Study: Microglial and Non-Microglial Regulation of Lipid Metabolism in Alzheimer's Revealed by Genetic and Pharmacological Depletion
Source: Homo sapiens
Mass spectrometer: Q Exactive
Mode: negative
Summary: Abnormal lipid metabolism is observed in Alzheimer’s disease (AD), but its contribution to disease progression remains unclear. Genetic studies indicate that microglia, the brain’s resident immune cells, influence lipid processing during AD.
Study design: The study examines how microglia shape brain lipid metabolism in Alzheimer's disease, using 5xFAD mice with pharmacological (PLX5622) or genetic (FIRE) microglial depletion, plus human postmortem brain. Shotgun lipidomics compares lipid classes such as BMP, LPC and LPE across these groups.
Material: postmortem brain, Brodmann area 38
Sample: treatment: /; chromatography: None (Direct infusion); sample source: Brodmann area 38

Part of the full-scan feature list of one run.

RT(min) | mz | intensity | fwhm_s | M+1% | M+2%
1.72 | 595.910 | 1.7e5 | 4 | - | -
1.72 | 917.920 | 1.3e5 | 7 | - | -
1.72 | 788.574 | 1.3e5 | 8 | - | -
1.72 | 566.948 | 1.2e5 | 4 | - | -
1.72 | 874.923 | 1.1e5 | 14 | - | -
1.72 | 578.909 | 1.1e5 | 9 | - | -
1.72 | 827.450 | 1.1e5 | 13 | - | -
1.72 | 824.654 | 1.0e5 | 10 | - | -
1.72 | 698.464 | 9.7e4 | 7 | - | -
1.72 | 878.888 | 9.5e4 | 3 | - | -
1.72 | 722.965 | 9.0e4 | 3 | - | -
1.72 | 894.882 | 9.0e4 | 8 | - | -
1.73 | 650.937 | 1.4e5 | 19 | - | -
1.73 | 841.924 | 1.4e5 | 8 | - | -
1.73 | 774.931 | 1.3e5 | 7 | - | -
1.73 | 728.898 | 1.2e5 | 15 | - | -
1.73 | 907.526 | 1.0e5 | 24 | - | -
1.74 | 793.430 | 2.6e5 | 7 | - | -
1.74 | 667.938 | 2.5e5 | 18 | - | -
1.74 | 734.464 | 1.0e5 | 19 | - | -
1.74 | 983.911 | 9.5e4 | 17 | - | -
1.74 | 770.499 | 9.4e4 | 6 | - | -
1.74 | 950.915 | 1.6e5 | 14 | - | -
1.74 | 626.440 | 1.3e5 | 14 | - | -
1.74 | 959.917 | 1.2e5 | 15 | - | -
1.74 | 699.974 | 9.7e4 | 24 | - | -
1.78 | 575.941 | 2.1e5 | 13 | - | -
1.79 | 891.919 | 1.5e5 | 14 | - | -
1.79 | 926.419 | 1.4e5 | 16 | - | -
1.79 | 759.429 | 1.0e5 | 12 | - | -
1.79 | 747.973 | 9.8e4 | 7 | - | -
1.80 | 591.945 | 1.7e5 | 8 | - | -
1.80 | 943.419 | 1.3e5 | 5 | - | -
1.80 | 862.601 | 9.2e4 | 7 | - | -
1.88 | 788.572 | 1.2e5 | 5 | - | -
1.89 | 902.594 | 9.7e4 | 5 | - | -
1.89 | 878.489 | 9.3e4 | 10 | - | -
1.92 | 747.490 | 1.1e5 | 7 | - | -
1.92 | 760.981 | 9.2e4 | 11 | - | -
1.93 | 551.950 | 1.0e5 | 13 | - | -
1.94 | 690.939 | 1.7e5 | 31 | - | -
1.94 | 746.506 | 1.4e5 | 7 | - | -
1.94 | 809.425 | 1.3e5 | 3 | - | -
1.94 | 594.373 | 1.2e5 | 8 | - | -
1.94 | 856.923 | 1.1e5 | 9 | - | -
1.94 | 911.883 | 1.1e5 | 10 | - | -
1.94 | 827.557 | 9.5e4 | 9 | - | -
1.94 | 591.945 | 1.5e5 | 26 | - | -
1.94 | 695.903 | 1.2e5 | 10 | - | -
1.96 | 817.928 | 1.7e5 | 13 | - | -
1.97 | 926.418 | 2.2e5 | 5 | - | -
1.97 | 710.439 | 2.1e5 | 3 | - | -
1.97 | 776.935 | 2.0e5 | 3 | - | -
1.97 | 590.946 | 1.9e5 | 31 | - | -
1.97 | 790.932 | 1.8e5 | 23 | - | -
1.97 | 826.551 | 1.3e5 | 5 | - | -
1.97 | 935.661 | 1.2e5 | 10 | - | -
1.97 | 990.916 | 1.1e5 | 14 | - | -
1.97 | 919.664 | 1.0e5 | 8 | - | -
1.97 | 845.639 | 9.4e4 | 12 | - | -
1.98 | 567.945 | 2.5e5 | 3 | - | -
1.98 | 595.381 | 9.9e4 | 7 | 95 | -
1.98 | 783.926 | 9.5e4 | 6 | - | -
1.99 | 678.902 | 1.3e5 | 12 | - | -
1.99 | 788.499 | 1.2e5 | 21 | - | -
1.99 | 894.616 | 1.1e5 | 10 | - | -
1.99 | 784.932 | 1.1e5 | 12 | - | -
1.99 | 700.410 | 9.4e4 | 6 | - | -
2.00 | 878.887 | 1.1e5 | 8 | - | -
2.02 | 634.942 | 2.6e5 | 29 | - | -
2.02 | 810.558 | 2.1e5 | 4 | - | -
2.02 | 874.923 | 1.2e5 | 7 | - | -
2.02 | 918.826 | 9.3e4 | 8 | - | -
2.03 | 600.940 | 1.1e5 | 12 | - | -
2.04 | 625.938 | 3.8e5 | 14 | - | -
2.04 | 650.937 | 1.6e5 | 17 | - | -
2.04 | 762.996 | 1.2e5 | 10 | - | -
2.05 | 560.449 | 2.7e5 | 11 | - | -
2.05 | 788.574 | 1.1e5 | 5 | - | -
2.07 | 809.930 | 3.2e5 | 24 | - | -
2.07 | 601.947 | 1.1e5 | 14 | - | -
2.07 | 778.895 | 1.1e5 | 25 | - | -
2.10 | 709.937 | 5.5e5 | 31 | - | -
2.10 | 608.947 | 2.6e5 | 10 | - | -
2.10 | 750.930 | 1.8e5 | 9 | - | -
2.10 | 724.940 | 1.4e5 | 23 | - | -
2.10 | 761.894 | 1.0e5 | 24 | - | -
2.10 | 868.597 | 1.0e5 | 5 | - | -
2.10 | 994.875 | 1.0e5 | 16 | - | -
2.11 | 725.931 | 6.2e5 | 29 | - | -
2.11 | 576.948 | 5.4e5 | 29 | - | -
2.11 | 858.919 | 3.3e5 | 19 | - | -
2.11 | 617.941 | 2.8e5 | 11 | - | -
2.11 | 810.556 | 2.1e5 | 6 | - | -
2.11 | 893.423 | 1.9e5 | 3 | - | -
2.11 | 909.922 | 1.8e5 | 17 | - | -
2.11 | 700.933 | 1.8e5 | 23 | - | -
2.11 | 658.944 | 1.8e5 | 10 | 40 | -
2.11 | 575.952 | 1.6e5 | 26 | - | -
2.11 | 774.931 | 1.4e5 | 16 | - | -
2.11 | 574.952 | 1.3e5 | 20 | - | -
2.11 | 992.411 | 1.1e5 | 7 | - | -
2.11 | 883.919 | 1.0e5 | 22 | - | -
2.12 | 975.913 | 3.2e5 | 32 | - | -
2.12 | 743.434 | 2.6e5 | 11 | - | -
2.12 | 826.426 | 2.2e5 | 10 | - | -
2.12 | 691.939 | 1.7e5 | 18 | - | -
2.12 | 783.925 | 9.7e4 | 5 | - | -
2.13 | 645.906 | 1.2e5 | 18 | - | -
2.14 | 750.537 | 1.2e6 | 9 | - | -
2.14 | 774.538 | 8.1e5 | 5 | - | -
2.14 | 776.554 | 6.2e5 | 3 | 52 | -
2.14 | 794.563 | 5.0e5 | 6 | 40 | -
2.14 | 791.533 | 4.4e5 | 2 | - | -
2.14 | 779.572 | 3.5e5 | 10 | - | -
2.14 | 764.517 | 3.2e5 | 7 | - | -
2.14 | 701.525 | 2.5e5 | 7 | - | -
2.14 | 744.549 | 2.3e5 | 8 | - | -
2.14 | 746.507 | 2.1e5 | 18 | - | -
2.14 | 772.520 | 1.9e5 | 3 | - | -
2.14 | 793.551 | 1.5e5 | 10 | - | -
2.14 | 754.569 | 1.1e5 | 8 | - | -
2.14 | 773.546 | 1.1e5 | 31 | - | -
2.14 | 753.556 | 1.1e5 | 4 | - | -
2.15 | 660.442 | 2.5e5 | 13 | - | -
2.15 | 800.926 | 1.7e5 | 13 | - | -
2.15 | 780.944 | 1.2e5 | 13 | - | -
2.15 | 976.920 | 1.0e5 | 28 | - | -
2.15 | 950.915 | 1.0e5 | 16 | - | -
2.15 | 957.915 | 9.0e4 | 8 | - | -
2.15 | 825.925 | 4.9e5 | 26 | - | -
2.15 | 643.441 | 3.0e5 | 16 | - | -
2.15 | 991.908 | 2.2e5 | 9 | - | -
2.15 | 824.929 | 1.2e5 | 26 | - | -
2.15 | 618.443 | 1.1e5 | 15 | - | -
2.16 | 776.430 | 1.9e5 | 16 | - | -
2.16 | 924.920 | 1.2e5 | 19 | - | -
2.16 | 784.932 | 1.1e5 | 12 | - | -
2.17 | 792.929 | 5.7e5 | 18 | - | -
2.17 | 693.439 | 2.5e5 | 19 | - | -
2.17 | 593.445 | 2.4e5 | 16 | - | -
2.17 | 558.950 | 2.4e5 | 10 | - | -
2.17 | 793.430 | 2.2e5 | 9 | - | -
2.17 | 791.932 | 1.5e5 | 18 | - | -
2.17 | 678.902 | 1.5e5 | 9 | - | -
2.17 | 833.923 | 1.0e5 | 17 | - | -
2.17 | 745.900 | 9.3e4 | 6 | - | -
2.17 | 894.882 | 9.3e4 | 11 | - | -
2.18 | 675.935 | 4.4e5 | 18 | 57 | -
2.18 | 908.916 | 4.3e5 | 23 | - | -
2.18 | 892.922 | 3.9e5 | 28 | - | -
2.18 | 713.989 | 2.6e5 | 16 | - | -
2.18 | 876.423 | 2.0e5 | 15 | - | -
2.18 | 741.936 | 2.0e5 | 8 | - | -
2.18 | 684.938 | 1.9e5 | 9 | - | -
2.18 | 850.922 | 1.9e5 | 12 | - | -
2.18 | 890.924 | 1.4e5 | 10 | - | -
2.18 | 568.434 | 1.3e5 | 38 | - | -
2.18 | 933.915 | 1.2e5 | 9 | - | -
2.18 | 788.574 | 1.1e5 | 5 | - | -
2.19 | 565.434 | 9.6e5 | 26 | 42 | -
2.19 | 808.923 | 2.9e5 | 23 | - | -
2.19 | 912.560 | 1.4e5 | 14 | - | -
2.19 | 943.420 | 1.4e5 | 26 | - | -
2.19 | 810.432 | 1.1e5 | 8 | - | -
2.19 | 708.940 | 1.0e5 | 11 | - | -
2.19 | 736.434 | 9.5e4 | 52 | - | -
2.19 | 640.942 | 9.2e4 | 13 | - | -
2.20 | 726.433 | 1.6e5 | 9 | - | -
2.20 | 959.415 | 1.5e5 | 6 | - | -
2.20 | 961.879 | 1.1e5 | 13 | - | -
2.20 | 743.536 | 1.1e5 | 13 | - | -
2.20 | 983.911 | 1.0e5 | 15 | - | -
2.21 | 609.944 | 9.9e5 | 31 | - | -
2.21 | 842.925 | 5.0e5 | 21 | - | -
2.21 | 925.917 | 3.9e5 | 20 | - | -
2.21 | 859.524 | 2.4e5 | 9 | - | -
2.21 | 726.938 | 2.4e5 | 13 | - | -
2.21 | 624.948 | 2.2e5 | 15 | - | -
2.21 | 658.376 | 1.6e5 | 18 | - | -
2.21 | 976.415 | 1.5e5 | 15 | - | -
2.21 | 891.918 | 1.5e5 | 24 | - | -
2.21 | 686.851 | 1.4e5 | 20 | - | -
2.21 | 859.422 | 1.4e5 | 18 | 141 | -
2.21 | 628.905 | 1.3e5 | 9 | - | -
2.21 | 909.418 | 1.3e5 | 6 | - | -
2.21 | 809.426 | 1.2e5 | 6 | - | -
2.21 | 974.912 | 1.2e5 | 26 | - | -
2.21 | 861.886 | 1.2e5 | 31 | - | -
2.21 | 744.511 | 1.2e5 | 23 | - | -
2.21 | 970.931 | 1.1e5 | 24 | - | -
2.21 | 587.497 | 9.4e4 | 24 | - | -
2.21 | 993.416 | 9.0e4 | 9 | - | -
2.22 | 759.933 | 3.9e5 | 17 | - | -
2.22 | 626.945 | 3.6e5 | 18 | - | -
2.22 | 810.558 | 2.3e5 | 9 | - | -
2.22 | 843.427 | 2.0e5 | 13 | - | -
2.22 | 714.996 | 1.3e5 | 14 | - | -
2.22 | 629.369 | 1.3e5 | 25 | - | -
2.22 | 902.594 | 1.1e5 | 17 | - | -
2.22 | 827.450 | 9.7e4 | 4 | - | -
2.22 | 936.929 | 9.5e4 | 19 | - | -
2.22 | 917.920 | 9.1e4 | 5 | - | -
2.22 | 734.935 | 1.6e5 | 9 | - | -
2.23 | 747.472 | 1.1e5 | 7 | - | -
2.23 | 868.943 | 9.1e4 | 26 | - | -
2.24 | 992.914 | 2.7e5 | 24 | - | -
2.25 | 974.823 | 9.1e4 | 3 | - | -
2.32 | 798.530 | 1.7e5 | 26 | - | -
2.32 | 900.918 | 1.6e5 | 8 | - | -
2.32 | 826.547 | 1.5e5 | 25 | - | -
2.32 | 867.924 | 1.4e5 | 12 | - | -
2.32 | 762.996 | 1.4e5 | 14 | - | -
2.32 | 827.557 | 1.3e5 | 21 | - | -
2.32 | 876.927 | 1.3e5 | 30 | - | -
2.32 | 577.258 | 1.2e5 | 26 | - | -
2.32 | 565.515 | 1.2e5 | 37 | - | -
2.32 | 942.415 | 1.1e5 | 5 | - | -
2.32 | 883.919 | 1.1e5 | 6 | - | -
2.32 | 976.775 | 9.5e4 | 6 | - | -
2.32 | 993.416 | 9.3e4 | 13 | - | -
2.32 | 768.540 | 9.3e4 | 8 | - | -
2.32 | 726.365 | 9.0e4 | 7 | - | -
2.33 | 796.512 | 9.1e4 | 3 | - | -
2.34 | 714.492 | 1.7e5 | 7 | - | -
2.35 | 878.596 | 3.1e5 | 14 | - | -
2.35 | 819.511 | 1.6e5 | 32 | - | -
2.35 | 730.496 | 1.5e5 | 6 | - | -
2.35 | 788.575 | 1.4e5 | 9 | - | -
2.35 | 868.595 | 1.3e5 | 21 | - | -
2.35 | 959.918 | 1.1e5 | 6 | - | -
2.35 | 870.550 | 1.0e5 | 10 | - | -
2.35 | 621.283 | 9.4e4 | 26 | - | -
2.35 | 761.989 | 1.7e5 | 12 | - | -
2.35 | 673.475 | 1.4e5 | 22 | - | -
2.35 | 701.506 | 1.4e5 | 15 | - | -
2.35 | 754.568 | 1.1e5 | 8 | - | -
2.35 | 894.617 | 1.1e5 | 21 | - | -
2.35 | 550.515 | 9.1e4 | 6 | - | -
2.36 | 917.919 | 1.0e5 | 5 | - | -
2.38 | 678.902 | 1.0e5 | 11 | - | -
2.39 | 760.981 | 9.7e4 | 13 | - | -
2.41 | 788.575 | 1.2e5 | 5 | - | -
2.42 | 888.558 | 4.2e5 | 10 | - | -
2.42 | 761.487 | 1.8e5 | 14 | - | -
2.42 | 808.562 | 1.2e5 | 8 | - | -
2.42 | 747.973 | 1.1e5 | 7 | - | -
2.42 | 724.522 | 1.1e5 | 7 | - | -
2.42 | 959.917 | 1.0e5 | 5 | - | -
2.42 | 597.423 | 1.5e5 | 12 | - | -
2.42 | 968.935 | 1.3e5 | 26 | - | -
2.42 | 699.973 | 1.1e5 | 6 | 84 | -
2.42 | 593.365 | 9.6e4 | 10 | - | -
2.43 | 577.450 | 9.6e4 | 8 | - | -
2.43 | 919.665 | 9.4e4 | 8 | - | -
2.44 | 562.515 | 1.9e5 | 17 | - | -
2.44 | 862.602 | 1.5e5 | 8 | - | -
2.44 | 710.439 | 1.2e5 | 4 | - | -
2.46 | 567.431 | 3.5e5 | 28 | - | -
2.46 | 714.996 | 1.0e5 | 18 | - | -
2.47 | 810.558 | 2.5e5 | 15 | - | -
2.47 | 711.974 | 2.3e5 | 5 | - | -
2.47 | 826.932 | 1.6e5 | 33 | - | -
2.47 | 728.899 | 9.8e4 | 10 | - | -
2.47 | 581.289 | 9.7e4 | 39 | - | -
2.47 | 874.923 | 9.4e4 | 3 | - | -
2.57 | 788.575 | 1.1e5 | 5 | - | -
2.57 | 752.506 | 9.8e4 | 6 | 71 | -
2.58 | 826.552 | 1.5e5 | 9 | - | -
2.58 | 594.876 | 9.2e4 | 7 | - | -
2.58 | 710.440 | 9.2e4 | 9 | - | -
2.58 | 819.530 | 9.1e4 | 8 | - | -
2.59 | 723.974 | 2.7e5 | 6 | - | -
2.59 | 593.366 | 1.0e5 | 16 | - | -
2.61 | 810.558 | 2.6e5 | 10 | - | -
2.61 | 788.499 | 1.4e5 | 23 | - | -
2.61 | 930.626 | 1.2e5 | 11 | - | -
2.61 | 587.366 | 9.1e4 | 13 | - | -
2.61 | 922.648 | 9.1e4 | 29 | - | -
2.63 | 888.561 | 4.1e5 | 8 | - | -
2.63 | 834.480 | 1.2e5 | 4 | - | -
2.68 | 748.981 | 2.8e5 | 6 | - | -
2.68 | 850.550 | 2.6e5 | 15 | - | -
2.68 | 865.494 | 2.2e5 | 51 | - | -
2.68 | 730.496 | 1.2e5 | 3 | - | -
2.68 | 868.594 | 1.2e5 | 23 | - | -
2.68 | 788.574 | 1.1e5 | 7 | - | -
2.69 | 752.003 | 1.5e5 | 8 | - | -
2.69 | 768.524 | 1.5e5 | 17 | - | -
2.69 | 747.471 | 1.2e5 | 15 | - | -
2.69 | 710.966 | 1.1e5 | 29 | - | -
2.69 | 596.466 | 9.5e4 | 25 | - | -
2.69 | 781.528 | 9.2e4 | 8 | - | -
2.70 | 608.947 | 1.1e5 | 7 | - | -
2.71 | 650.397 | 1.1e5 | 20 | - | -
2.73 | 888.557 | 4.1e5 | 6 | - | -
2.73 | 810.557 | 2.5e5 | 19 | - | -
2.73 | 788.574 | 1.2e5 | 4 | - | -
2.76 | 762.499 | 1.8e5 | 26 | - | -
2.76 | 722.966 | 9.2e4 | 4 | - | -
2.80 | 868.596 | 1.3e5 | 21 | - | -
2.86 | 888.558 | 3.8e5 | 7 | - | -
2.86 | 593.366 | 9.8e4 | 6 | - | -
2.87 | 788.574 | 1.2e5 | 5 | - | -
2.87 | 593.445 | 1.0e5 | 5 | - | -
2.92 | 845.639 | 9.7e4 | 12 | - | -
2.92 | 809.663 | 9.2e4 | 34 | - | -
2.93 | 781.527 | 9.1e4 | 3 | - | -
2.96 | 826.547 | 1.4e5 | 19 | - | -
2.97 | 564.274 | 1.5e5 | 24 | - | -
2.98 | 586.226 | 9.7e4 | 19 | - | -
2.99 | 888.558 | 4.1e5 | 12 | - | -
2.99 | 716.517 | 1.3e5 | 6 | - | -
2.99 | 643.442 | 9.6e4 | 4 | - | -
3.01 | 788.573 | 9.9e4 | 7 | - | -
3.08 | 780.524 | 1.2e5 | 5 | 66 | -
3.11 | 788.574 | 1.3e5 | 7 | - | -
3.11 | 593.366 | 9.5e4 | 11 | - | -
3.11 | 724.522 | 9.4e4 | 21 | - | -
3.12 | 744.510 | 1.0e5 | 26 | - | -
3.17 | 888.558 | 4.1e5 | 10 | - | -
3.17 | 728.506 | 1.4e5 | 18 | - | -
3.18 | 592.561 | 9.8e4 | 22 | - | -
3.22 | 859.524 | 2.9e5 | 25 | - | -
3.22 | 758.491 | 1.2e5 | 8 | 55 | -
3.24 | 888.557 | 5.1e5 | 12 | - | -
3.24 | 850.550 | 3.2e5 | 36 | - | -
3.24 | 826.552 | 1.5e5 | 19 | - | -
3.24 | 808.562 | 9.8e4 | 12 | - | -
3.24 | 699.471 | 1.6e5 | 3 | - | -
3.24 | 780.524 | 1.4e5 | 7 | - | -
3.24 | 734.966 | 9.7e4 | 17 | - | -
3.25 | 744.548 | 1.9e5 | 19 | 43 | -
3.25 | 731.499 | 9.1e4 | 4 | - | -
3.26 | 786.559 | 4.2e5 | 17 | - | -
3.26 | 810.556 | 2.3e5 | 14 | - | -
3.26 | 754.569 | 1.1e5 | 17 | - | -
3.26 | 594.875 | 1.0e5 | 6 | - | -
3.26 | 827.450 | 9.3e4 | 12 | - | -
3.27 | 714.492 | 1.5e5 | 20 | - | -
3.28 | 901.619 | 1.9e5 | 6 | - | -
3.28 | 710.966 | 1.4e5 | 8 | - | -
3.28 | 752.507 | 1.2e5 | 6 | 54 | -
3.28 | 726.365 | 1.1e5 | 15 | - | -
3.28 | 678.458 | 9.4e4 | 3 | - | -
3.29 | 646.608 | 3.3e5 | 19 | - | -
3.29 | 784.507 | 1.5e5 | 33 | - | -
3.29 | 788.574 | 1.5e5 | 6 | - | -
3.29 | 760.480 | 1.2e5 | 8 | 88 | -
3.29 | 797.543 | 1.2e5 | 5 | - | -
3.29 | 596.466 | 1.2e5 | 10 | - | -
3.29 | 768.539 | 9.4e4 | 12 | - | -
3.29 | 827.674 | 9.0e4 | 37 | - | -
3.29 | 698.966 | 9.0e4 | 13 | - | -
3.31 | 772.520 | 1.6e5 | 7 | - | -
3.31 | 809.662 | 1.2e5 | 17 | - | -
3.31 | 825.658 | 9.3e4 | 17 | - | -
3.31 | 620.915 | 1.4e5 | 9 | - | -
3.31 | 740.506 | 1.4e5 | 7 | - | -
3.31 | 701.487 | 9.6e4 | 14 | 52 | -
3.35 | 796.507 | 1.4e5 | 21 | - | -
3.35 | 839.590 | 1.2e5 | 25 | - | -
3.36 | 714.996 | 1.6e5 | 6 | - | -
3.38 | 626.945 | 9.7e4 | 18 | - | -
3.48 | 788.572 | 1.3e5 | 10 | - | -
3.48 | 678.458 | 1.0e5 | 9 | - | -
3.55 | 888.557 | 4.5e5 | 23 | - | -
3.55 | 788.575 | 1.4e5 | 8 | - | -
3.55 | 827.557 | 1.1e5 | 3 | - | -
3.55 | 875.921 | 9.5e4 | 13 | - | -
3.55 | 595.884 | 9.4e4 | 6 | - | -
3.55 | 678.458 | 9.0e4 | 10 | - | -
3.56 | 810.557 | 2.4e5 | 20 | - | -
3.56 | 583.452 | 1.1e5 | 10 | - | -
3.56 | 780.581 | 9.1e4 | 6 | - | -
3.61 | 810.557 | 2.2e5 | 12 | - | -
3.61 | 890.576 | 9.4e4 | 4 | - | -
3.62 | 658.376 | 1.5e5 | 8 | - | -
3.76 | 734.966 | 1.0e5 | 6 | - | -
3.76 | 678.458 | 1.0e5 | 12 | - | -
3.76 | 725.931 | 9.0e4 | 10 | - | -
3.77 | 724.479 | 5.1e5 | 57 | - | -
3.77 | 711.471 | 2.2e5 | 18 | - | -
3.77 | 629.369 | 1.5e5 | 16 | - | -
3.77 | 788.574 | 1.3e5 | 12 | - | -
3.77 | 825.658 | 1.1e5 | 6 | - | -
3.77 | 915.581 | 9.7e4 | 12 | - | -
3.77 | 685.584 | 9.2e4 | 4 | - | -
3.77 | 825.925 | 9.0e4 | 10 | - | -
3.79 | 810.555 | 2.1e5 | 3 | - | -
3.93 | 888.558 | 3.8e5 | 12 | 26 | -
3.94 | 762.500 | 1.7e5 | 4 | - | -
3.98 | 729.557 | 1.0e5 | 8 | - | -
